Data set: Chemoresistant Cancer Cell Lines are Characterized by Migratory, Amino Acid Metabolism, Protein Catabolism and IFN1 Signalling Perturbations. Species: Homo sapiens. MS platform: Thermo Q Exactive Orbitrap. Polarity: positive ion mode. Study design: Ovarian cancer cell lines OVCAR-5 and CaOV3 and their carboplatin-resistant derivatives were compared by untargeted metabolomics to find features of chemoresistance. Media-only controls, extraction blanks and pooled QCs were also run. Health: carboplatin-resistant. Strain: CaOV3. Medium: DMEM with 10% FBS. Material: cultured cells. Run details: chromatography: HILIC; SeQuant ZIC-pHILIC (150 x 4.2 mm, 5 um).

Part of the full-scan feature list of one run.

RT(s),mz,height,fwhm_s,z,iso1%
898,494.8424,1.7e6,16,-,-
898,572.9137,1.7e6,23,-,-
898,380.9230,1.2e6,15,-,-
898,224.9691,1.1e6,21,-,-
898,492.8464,1.1e6,16,-,-
898,484.8902,1.1e6,12,-,-
898,342.9491,1.0e6,13,-,-
898,688.8305,9.8e5,17,-,-
898,310.9518,9.6e5,11,-,-
898,438.9458,8.9e5,15,-,-
898,854.7984,8.9e5,7,-,-
899,320.9667,4.2e6,17,-,-
899,378.9247,3.8e6,16,-,-
899,162.9510,3.7e6,22,-,-
899,383.1156,2.5e6,15,-,-
899,330.9370,2.0e6,13,-,-
899,340.9517,1.4e6,14,-,-
899,532.8807,1.3e6,15,-,-
899,381.1032,1.2e6,8,-,-
899,474.9221,1.2e6,13,-,-
899,104.9925,1.1e6,29,-,-
899,584.9281,1.1e6,16,-,-
899,518.8700,1.1e6,19,-,-
899,856.7929,1.0e6,17,-,-
899,344.9936,1.0e6,19,-,-
899,299.9599,1.0e6,11,-,-
899,712.8572,9.4e5,22,-,-
900,354.9629,3.8e6,13,-,-
900,328.9393,2.7e6,14,-,-
900,508.9160,1.3e6,17,-,-
900,470.8804,1.3e6,13,-,-
900,164.9481,1.3e6,24,-,-
900,830.7710,1.2e6,16,-,-
900,171.0765,1.2e6,17,-,-
900,472.8775,1.2e6,12,-,-
900,188.1759,1.2e6,39,-,-
900,446.8524,1.1e6,11,-,-
900,746.7896,9.1e5,15,-,-
901,364.9159,3.7e6,13,-,-
901,220.0193,3.2e6,11,-,-
901,272.9787,2.5e6,11,-,-
901,412.9215,2.4e6,13,-,-
901,231.0329,1.9e6,14,-,-
901,147.0887,1.9e6,13,-,-
901,147.0861,1.7e6,13,-,-
901,242.0012,1.6e6,14,-,-
901,390.9395,1.5e6,14,-,-
901,318.9867,1.3e6,14,-,-
901,475.0090,1.1e6,7,-,-
901,392.9369,9.9e5,14,-,-
902,308.9545,4.3e6,13,-,-
902,101.0711,3.6e6,13,-,-
902,253.0146,3.6e6,13,-,-
902,366.9131,3.3e6,14,-,-
902,359.0911,2.3e6,11,-,-
902,176.0554,2.1e6,11,-,-
902,429.0624,2.1e6,8,-,-
902,337.1094,2.0e6,9,-,-
902,414.9189,1.5e6,14,-,-
902,558.9047,1.5e6,13,-,-
902,371.1036,1.4e6,10,-,-
902,359.0047,1.4e6,14,-,-
902,416.9637,1.2e6,16,-,-
902,356.9604,1.2e6,14,-,-
902,484.8277,1.2e6,13,-,-
902,388.8949,1.1e6,14,-,-
902,476.9195,1.1e6,12,-,-
902,426.8688,1.0e6,14,-,-
902,487.0211,1.0e6,9,-,-
902,380.9867,9.5e5,12,-,-
902,940.7735,9.2e5,18,-,-
902,213.0483,3.7e6,11,-,-
902,148.0734,2.0e6,15,-,-
902,424.8710,1.9e6,16,-,-
902,297.0046,1.8e6,14,-,-
902,417.0501,1.7e6,8,-,-
902,368.9102,1.1e6,13,-,-
902,534.8785,1.1e6,16,-,-
902,500.9462,1.0e6,11,-,-
902,540.7881,9.0e5,16,-,-
902,560.9015,8.9e5,14,-,-
903,422.8743,1.7e6,15,-,-
903,450.8951,1.4e6,13,-,-
903,386.8976,1.2e6,11,-,-
903,508.8544,1.2e6,13,-,-
903,506.8574,1.0e6,14,-,-
903,170.0554,9.6e5,15,-,-
904,382.0571,3.0e6,9,-,-
904,440.0159,2.2e6,8,-,-
904,448.8980,1.1e6,15,-,-
904,480.8340,1.0e6,14,-,-
904,592.8361,9.2e5,14,-,-
904,452.0284,9.1e5,10,-,-
904,372.0873,9.0e5,10,-,-
904,557.9295,8.8e5,5,-,-
905,360.0751,2.4e6,10,-,-
905,332.9812,1.5e6,14,-,-
905,505.7966,1.3e6,12,-,-
905,394.0694,9.9e5,8,-,-
906,439.9292,1.7e6,11,-,-
